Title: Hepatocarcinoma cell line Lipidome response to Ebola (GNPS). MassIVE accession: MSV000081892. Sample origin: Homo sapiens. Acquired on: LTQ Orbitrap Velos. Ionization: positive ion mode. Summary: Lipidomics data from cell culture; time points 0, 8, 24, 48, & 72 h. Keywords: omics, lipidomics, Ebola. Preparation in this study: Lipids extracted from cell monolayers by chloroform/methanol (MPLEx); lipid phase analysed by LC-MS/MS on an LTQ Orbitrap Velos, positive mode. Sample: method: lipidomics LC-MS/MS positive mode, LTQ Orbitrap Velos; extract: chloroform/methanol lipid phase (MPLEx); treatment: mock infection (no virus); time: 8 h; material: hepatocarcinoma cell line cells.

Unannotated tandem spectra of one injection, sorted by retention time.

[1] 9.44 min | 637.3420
strong (>30%): 353.1885 637.3428 581.2830
medium (5-30%): 525.2211 165.0314 297.1258 241.0632
weak (<5%): 229.0994 525.1530 393.0872 239.0842

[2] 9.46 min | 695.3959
strong (>30%): 637.3421 695.3976
medium (5-30%): 581.2805 353.1884

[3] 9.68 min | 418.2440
strong (>30%): 181.0259 401.3043 123.0806 109.1011 359.1697 111.0442 401.2348 331.2948 99.0440 151.1499 97.0648 123.1172 101.1238 234.9754 244.8591 249.1161 202.7922 240.7388
medium (5-30%): 349.0703

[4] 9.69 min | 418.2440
strong (>30%): 401.2346
medium (5-30%): 402.2827 363.2276 359.1201 383.2783 361.2570 373.1288 123.1037 331.3468 377.1746 98.9855 384.3065 375.2293
weak (<5%): 275.2145 181.0764 291.1906 233.1561 342.3352 345.1440 305.2417 235.2271 307.0989

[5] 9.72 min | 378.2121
strong (>30%): 360.3317 99.1013 361.3023 115.0682 113.1062 248.1888 141.1537 157.1022
medium (5-30%): 343.2723 109.1201 327.3470 142.1861 320.3884 318.1880 334.4022 342.3744 93.1271 151.1689 125.1335 332.2357 159.2040 331.3842

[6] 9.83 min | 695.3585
strong (>30%): 677.5406 565.3282 637.5225 635.4323 451.2764
medium (5-30%): 676.6631 393.3001 621.4815 505.4324 507.3327 465.3391 521.3974 678.4739 607.3990 463.2630 563.3698 309.3440 610.2866 349.2525 493.3235 595.4119 619.5852

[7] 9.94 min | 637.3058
strong (>30%): 637.3059 581.2430
medium (5-30%): 525.1807 393.0869
weak (<5%): 337.0240 469.1180 449.1487 147.1169

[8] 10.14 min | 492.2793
strong (>30%): 474.3732 475.2915 473.3849 362.3287
medium (5-30%): 457.2346 432.3940 123.1001 429.3658 157.1554 433.2154 113.0007 431.4706 446.4207 248.1907 456.4557 434.2739 137.0176 403.3884 404.4716 441.2045 169.1454 115.1132

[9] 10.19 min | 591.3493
strong (>30%): 573.4786 574.3824
medium (5-30%): 461.2621 572.8160 533.2920 531.5143 503.3772 529.4607 556.3564 555.5855 530.9036 403.3214 347.1640 497.2366 545.5110 405.3311 447.3112 517.3185 391.3195 515.1512 285.1943 431.3598

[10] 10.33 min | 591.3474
strong (>30%): 573.5193 574.4380 461.3740 533.3782 572.8911
medium (5-30%): 531.1778 555.4232 529.4865 503.4987 403.4530 517.3037 515.3715 545.5131 405.2628 347.2608 329.2919 556.4197 547.5688 477.4098 419.4479 561.5624 502.8916

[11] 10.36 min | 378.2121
strong (>30%): 361.1899 99.1110 360.3531 113.1024 115.0947 123.1061 141.0642 157.1257 359.6903 248.1029 101.1216
medium (5-30%): 137.1529 342.1990 343.2721 155.0483 231.0385 318.3385 151.1132 170.9811 125.0939 290.3259 195.0625

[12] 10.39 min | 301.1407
strong (>30%): 283.1544 301.1380 284.1334
medium (5-30%): 241.1122 243.0811 245.2564 273.3211 255.2973 265.2475 153.0361 157.1066 213.0833 259.1962 197.2304 282.3398 211.1328 189.1901 243.9845
weak (<5%): 139.0821 191.2464 219.2404 167.0416

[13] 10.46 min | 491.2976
strong (>30%): 474.3977 362.2101 475.3325 473.3492
medium (5-30%): 457.3232 432.3000 157.0917 123.1140 483.6607 113.0843 456.5005 434.3120 138.9966 433.4123 431.4564 446.3833 115.1329 153.0743 425.2818 445.3631 141.1139 447.5218

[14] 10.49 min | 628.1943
strong (>30%): 371.1100 611.4523 593.3354 610.5565 223.1248 445.2720 497.3507
medium (5-30%): 355.2983 439.2744 609.5045 551.5078 567.5810 325.1834 569.3744 539.3822 592.1935 415.3453 383.2892 570.5320 584.3338 553.3969 267.2329

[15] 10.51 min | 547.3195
strong (>30%): 529.4581 530.4288
medium (5-30%): 487.4270 417.3431 489.4469 528.5518 459.4355 511.5230 503.2704 311.2413 501.4802 512.3802 473.4068 415.3565 309.3121
weak (<5%): 538.9083 447.3838 343.3261 485.5656 303.2224 403.3727 329.2412

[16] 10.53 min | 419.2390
strong (>30%): 401.2714
medium (5-30%): 402.2343 359.2092 363.1953 361.2805 383.2168 123.0129 345.3131 331.3630 373.3994 391.2188 377.1517 319.2097 127.1328
weak (<5%): 299.1207 151.1913 384.3080 375.3403 137.1795 291.3238 113.1280 213.1429

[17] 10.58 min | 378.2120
strong (>30%): 361.2776 360.3334 99.0509 115.0402 248.2275 113.0700 123.0943 141.1395 101.1337 157.0625 318.2196
medium (5-30%): 359.3559 109.1363 155.1603 125.1348 287.2871 343.2970 153.1410 257.3176 195.1549 139.1124 169.1263

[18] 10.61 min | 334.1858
strong (>30%): 317.1636 316.2448 171.0707
medium (5-30%): 101.0405 204.1619 155.1700 99.1199 299.3211 109.0627 149.1245 169.0889 157.1346 274.1939 111.1489 167.0855 123.1477 243.1377 270.2651 276.1422 298.1728 246.2651 315.3347

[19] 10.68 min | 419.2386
strong (>30%): 401.3456 363.2148
medium (5-30%): 402.3126 359.2760 383.3924 375.2575 123.0693 331.3645 384.2715 275.0876 361.1773 373.3728 342.1766 191.0826 137.1389 391.2942 277.2005 127.1424
weak (<5%): 249.1659 233.1819 235.2643 298.7488

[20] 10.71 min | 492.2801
strong (>30%): 474.4144 475.2915 362.3392 473.3497 432.2910 457.3039
medium (5-30%): 113.0299 483.6569 157.0400 403.3689 434.2828 456.3363 131.0960 415.2987 139.1569 433.2834 125.1133 141.1550 417.4022 425.4383 429.4000 248.1664

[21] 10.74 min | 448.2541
strong (>30%): 431.2826 430.3843 318.2328 169.0929
medium (5-30%): 413.2903 141.1393 429.4256 115.0648 99.1187 290.2392 123.1366 371.2565 289.1709 157.1331 97.0664 301.1589 109.1361 113.0918 381.3927 187.2331 125.0906 155.1131

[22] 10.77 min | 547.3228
strong (>30%): 529.4135 530.3077 417.2785
medium (5-30%): 528.6836 487.2569 489.3752 459.2429 512.3323 511.3664 311.2802 373.4088 471.3883 237.2942 501.4516 488.2549 244.9726 473.3866 503.4115 485.3074 538.2282 415.3435
weak (<5%): 341.0573

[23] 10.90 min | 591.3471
strong (>30%): 573.4805 574.4438
medium (5-30%): 461.3408 531.4053 533.2172 572.6027 556.3844 503.3660 555.4205 547.3154 347.2602 535.3231 417.2762 517.3858 401.2763 255.2614 403.3389 515.3724 487.4533 289.1536 473.2886 475.3725

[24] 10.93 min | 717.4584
strong (>30%): 700.4943
medium (5-30%): 644.3699 699.5847 191.1335 532.2750
weak (<5%): 588.2129 410.2149

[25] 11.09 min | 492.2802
strong (>30%): 474.4145 475.2377 362.1970 473.5092 457.1499
medium (5-30%): 432.1136 157.0859 123.0825 398.1805 403.3976 433.4018 477.3992 141.1447 319.2124 415.2448 113.0857 445.8752 181.1862 404.3880 483.3579 109.1335 99.1361

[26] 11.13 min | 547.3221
strong (>30%): 529.3798 530.3832
medium (5-30%): 487.2809 417.3608 489.3376 511.4283 528.3873 459.3789 512.3718 503.3392 538.4476 311.2530 485.4365 255.1333 433.2895 473.3656 471.3101 501.3980 447.3729 123.1155 403.2154
weak (<5%): 245.1736

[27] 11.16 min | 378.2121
strong (>30%): 360.1878 361.1911 157.0372 99.1382
medium (5-30%): 115.0750 248.0774 113.1312 123.1227 141.0697 318.3178 231.1285 101.1383 342.1972 290.2559 311.2094 161.1219 343.2243 336.3684 191.2169 320.3173 109.1241 177.0651

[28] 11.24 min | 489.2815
strong (>30%): 471.3747 480.8340 472.2877
medium (5-30%): 359.2136 429.3374 470.3882 401.2000 317.1953 431.4388 453.3204 377.2250 433.3238 122.9785 454.2242 445.3013 330.0796 269.2135 443.4471 211.1381 457.3663 385.2745
weak (<5%): 357.2306

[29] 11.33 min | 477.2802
strong (>30%): 459.3724 460.3470
medium (5-30%): 417.3372 347.2518 419.3401 441.4117 431.4397 403.3177 389.3082 442.2509 346.2699 377.2682
weak (<5%): 291.2196 113.1507 421.3758 363.1901 432.9473 345.1299 265.1642 405.3093 319.1412 415.4997

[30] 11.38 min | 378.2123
strong (>30%): 360.4405 361.2420 99.0742 157.1229 113.1236 115.0971 248.1772 97.0376 123.1451
medium (5-30%): 111.1420 318.1399 101.0836 343.2911 171.1570 195.2035 121.1455 320.2936 315.1311 336.2869 191.2080 181.1958 166.1758

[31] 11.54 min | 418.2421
strong (>30%): 401.2995
medium (5-30%): 195.1573 402.3073 363.2567 359.1564 331.2919 375.3470 373.3518 361.1526 383.2939 177.1454 400.3791 313.2536 123.1267 133.1467 384.2900 275.2982 343.3095
weak (<5%): 319.1730 191.1933 342.2263 233.1314

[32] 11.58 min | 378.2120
strong (>30%): 360.2985 99.0712 361.2851 123.0411 248.1896 97.1129 157.0781 113.1310 318.2594 115.1054
medium (5-30%): 231.2292 343.3873 141.1400 359.2877 137.0978 139.1248 155.1853 109.0525 332.3279 171.1333 321.1514 320.2243

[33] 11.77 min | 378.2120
strong (>30%): 360.4206 99.0621 361.2544 115.0529 248.2657 113.1373 123.0184 359.2862 157.0688 141.1356
medium (5-30%): 101.0863 318.1447 320.2388 343.1454 142.0963 137.1277 95.1318 139.0327 109.1316 319.2708 231.1898 273.2690

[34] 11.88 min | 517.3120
strong (>30%): 499.3594 500.3241
medium (5-30%): 457.2382 387.3633 459.2116 481.4410 385.2283 473.3251 429.3214 443.2500 327.1375 471.4341 369.2635 255.1952 399.3840 441.2421 285.0702 311.1816 482.2492 329.1271 269.1535 195.1830

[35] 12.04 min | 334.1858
strong (>30%): 317.1938 316.2648 101.1406
medium (5-30%): 97.0522 171.1618 274.2735 113.1344 299.2801 157.1321 169.1549 115.0746 123.0801 149.1705 131.0896 99.0491 137.1536 109.0960 111.1283 155.1276 183.0681 288.3516 306.2985

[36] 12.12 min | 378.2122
strong (>30%): 360.2982 361.2829 115.0305 97.1344 99.1295 141.0237 248.1380 113.1450
medium (5-30%): 157.1501 123.1351 111.1154 101.1191 343.2289 109.0537 171.1440 318.2471 320.2444 334.3419 290.2986 151.1213 359.2276 95.1232

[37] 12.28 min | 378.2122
strong (>30%): 360.1307 361.2088 115.0770 99.1228 157.1647 113.1423 248.1898
medium (5-30%): 318.1681 123.0739 111.1460 141.1081 343.1484 125.1617 109.1491 322.1267 142.1320 137.1448 155.1279 290.2136 139.1584 289.3397 320.1490

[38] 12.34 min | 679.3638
strong (>30%): 621.4207 661.3597 662.4519 619.4483
medium (5-30%): 549.3148 591.4072 421.3214 663.4034 491.3408 435.3352 633.5449 507.3694 620.7131 379.1585 643.4931 605.4917 565.4161 425.3300 533.3522 451.2273 635.3598 449.3402

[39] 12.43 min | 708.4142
strong (>30%): 621.5466
medium (5-30%): 622.4892 690.5811 623.3859 614.4228 549.5969 648.0596 350.1893 691.4915 664.8849 584.7495 531.4362 620.7966 581.5737 341.2788
weak (<5%): 296.1599 593.4922 662.7763 211.2645 575.6926 484.4696 462.3482

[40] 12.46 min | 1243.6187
strong (>30%): 622.3725 621.3893 623.3533
weak (<5%): 509.3232

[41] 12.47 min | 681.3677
strong (>30%): 622.4015 639.4301 621.3704
medium (5-30%): 623.2550 663.5270 625.2627 549.5093 662.6562 624.0825 664.4279 351.2803
weak (<5%): 507.2852 365.1056 553.2615 521.4554 592.4145 407.1789 397.3941 672.6578 535.4505 373.3145 551.3112

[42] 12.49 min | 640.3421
strong (>30%): 623.4447 584.3568
medium (5-30%): 622.7956 434.1752 433.2662 387.2982 388.2758 583.4581
weak (<5%): 552.1204 528.5413 628.6041 580.4393 520.3771 449.5034 510.4013 586.7382 605.6949 499.3310 240.0338 331.0451 487.4669 584.9793

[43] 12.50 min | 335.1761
strong (>30%): 279.1270 243.1797 271.2503
medium (5-30%): 223.0965 281.1991 277.2605 213.2431 215.2150 317.2208 335.1722 205.0976
weak (<5%): 305.2726 159.1385 269.2531 295.2132

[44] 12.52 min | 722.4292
strong (>30%): 184.0584
medium (5-30%): 705.6459
weak (<5%): 704.7870 621.4315 662.5262 661.5724

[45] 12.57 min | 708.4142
strong (>30%): 621.2852
medium (5-30%): 578.4402 691.6233 622.4675 663.5095 676.4680 192.2207 690.5328 377.4119 293.2050 586.9471 575.4284 393.2704 239.1670 273.9485 594.4321 151.1424 475.2748 546.3287 648.6273 408.3538 565.4073

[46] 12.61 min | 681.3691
strong (>30%): 622.5061 663.5384 621.5040 551.4967
medium (5-30%): 664.4296 593.2846 607.4665 583.3060 547.4387 381.3130 335.1911 521.1176 305.3613 437.2525 363.2684 662.7977 337.2094 623.3825 492.7238 500.5255 550.7644 649.4077

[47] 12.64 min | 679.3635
strong (>30%): 184.1238 661.5358 662.6285
medium (5-30%): 591.4239 619.5864 549.4292 493.4986 457.1501 497.4407 621.4683 376.2950 433.5270 606.4304 335.2617 633.6047 303.0891 479.5679 559.5294 491.5138 573.1257 605.4207 575.3217

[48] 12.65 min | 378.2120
strong (>30%): 360.3207 361.2296 248.2768 115.1108 157.0626 113.0136
medium (5-30%): 111.0852 97.1160 343.1177 141.1754 318.1665 142.1301 342.1343 322.0964 125.1386 321.2629 139.1035 319.1449 266.1720 254.2749 290.3630 295.2045

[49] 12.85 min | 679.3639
strong (>30%): 184.0558
medium (5-30%): 661.5000 662.5223 549.3792 184.9984
weak (<5%): 619.5173 660.5602 621.4183 491.3107 591.3155 435.3141

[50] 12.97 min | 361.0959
strong (>30%): 305.0216
medium (5-30%): 279.1079 343.1600 223.0517 344.1525
weak (<5%): 165.0211 287.2785 215.2644 301.2084 305.6774 319.1899 147.0732 241.2146 331.1507 259.2079 303.1939 159.0701 132.1508

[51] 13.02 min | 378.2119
strong (>30%): 360.2891 361.2529 99.1113 115.1287 157.1265 113.0985 111.0013 97.0176 141.0914
medium (5-30%): 123.0262 101.1017 359.3489 248.2255 155.0215 109.0976 320.2444 290.2784 342.2221 343.2210 318.2280 159.1412 316.3709

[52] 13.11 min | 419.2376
strong (>30%): 401.3268 127.0739 275.1035 293.1472 402.3392 363.2584
medium (5-30%): 359.2229 383.4077 400.6693 331.2988 71.0880 261.1930 361.1580 375.2690 384.2281 373.3123 123.0530 289.1628 391.3466 319.2854 149.0803 236.7923

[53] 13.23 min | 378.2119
strong (>30%): 360.2650 361.1792 99.0375 157.0435 97.0520 115.0354 248.2224 141.1563 123.1382 113.1203
medium (5-30%): 318.2824 111.0918 191.1346 231.1608 350.3364 155.1416 311.2336 290.1436 181.1778 171.2168 137.0274 359.3356

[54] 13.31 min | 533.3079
strong (>30%): 515.4431 524.8900 473.2795 516.3394
medium (5-30%): 403.3328 475.4565 445.3513 498.2461 514.7825 459.3992 497.4476 343.2530 471.5204 489.4158 289.2495 387.0961 527.5744 521.9889 267.2052 487.5047 345.3327 457.2366

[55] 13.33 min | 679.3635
strong (>30%): 184.0446
medium (5-30%): 661.4291 662.6116 549.3665 185.0249
weak (<5%): 621.3008 591.4482 619.6205 618.9962 435.2979 491.4081 323.1969

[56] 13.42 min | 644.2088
strong (>30%): 595.1706
medium (5-30%): 609.3021 357.1552 373.1133 371.1595 447.1481 627.6898 356.1688 355.0386 626.7306 223.1079 372.1958 625.5400 514.4791 446.2065
weak (<5%): 594.1165 224.2312 225.1054 608.6306 579.2030 593.1289 397.2442

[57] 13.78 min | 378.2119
strong (>30%): 360.3674 361.1870 99.0254 97.0437 248.1944 115.1453 112.9653 101.0839 157.0734 141.0974 111.0782
medium (5-30%): 318.2284 123.1412 343.2540 142.0737 151.1648 137.1779 231.2189 131.0361 159.1985 359.2483 95.1073

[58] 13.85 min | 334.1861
strong (>30%): 317.1245 316.2357 171.0472 113.0394 169.0932
medium (5-30%): 115.1115 99.0954 167.1236 109.0733 204.1620 141.1088 299.1687 274.1982 127.1628 241.2553 157.0809 164.1532 271.1759 111.0610 298.1333 149.1692 288.2338

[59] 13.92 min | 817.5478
strong (>30%): 687.4504 800.7884 799.6478 757.4739 433.3227 219.1889 631.5380
medium (5-30%): 759.4614 469.3449 729.5977 497.4180 785.6667 383.2449 761.6210 515.4194 755.6387 632.6000 471.3768 782.6393 531.3121 573.4243 688.6231

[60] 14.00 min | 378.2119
strong (>30%): 360.0590 361.1727 97.0541 115.0092 99.1200 248.1474 113.1361
medium (5-30%): 101.0881 111.0420 141.1582 142.1420 123.0352 157.1311 343.1813 318.2609 93.0805 137.1749 127.0781 155.0903 85.0941 153.1141 95.1096

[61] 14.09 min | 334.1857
strong (>30%): 317.0934 316.1182
medium (5-30%): 97.1295 115.0957 101.0935 169.1799 274.2432 299.1786 99.0717 149.1205 111.1282 276.2370 113.0589 167.0625 203.9857 109.1220 95.0117 157.1308 288.2223 85.1121 257.2772 220.1599

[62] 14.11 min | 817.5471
strong (>30%): 687.4807 757.5638 799.9323 800.8214 785.4128 585.4913 799.0056
medium (5-30%): 573.3716 457.2894 459.2357 557.3964 729.5335 631.5135 617.3896 425.3066 782.5704 383.3201 427.2636 613.5471 443.4004 385.3407 513.4723

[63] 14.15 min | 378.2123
strong (>30%): 360.3344 97.0862 99.0844 361.1854 113.0560 123.0671 157.0738 248.2673 141.1063 343.2652
medium (5-30%): 342.3161 142.1174 109.1168 95.1116 318.1737 153.1836 155.1499 231.1336 137.1610 289.2905 320.1681 131.0540
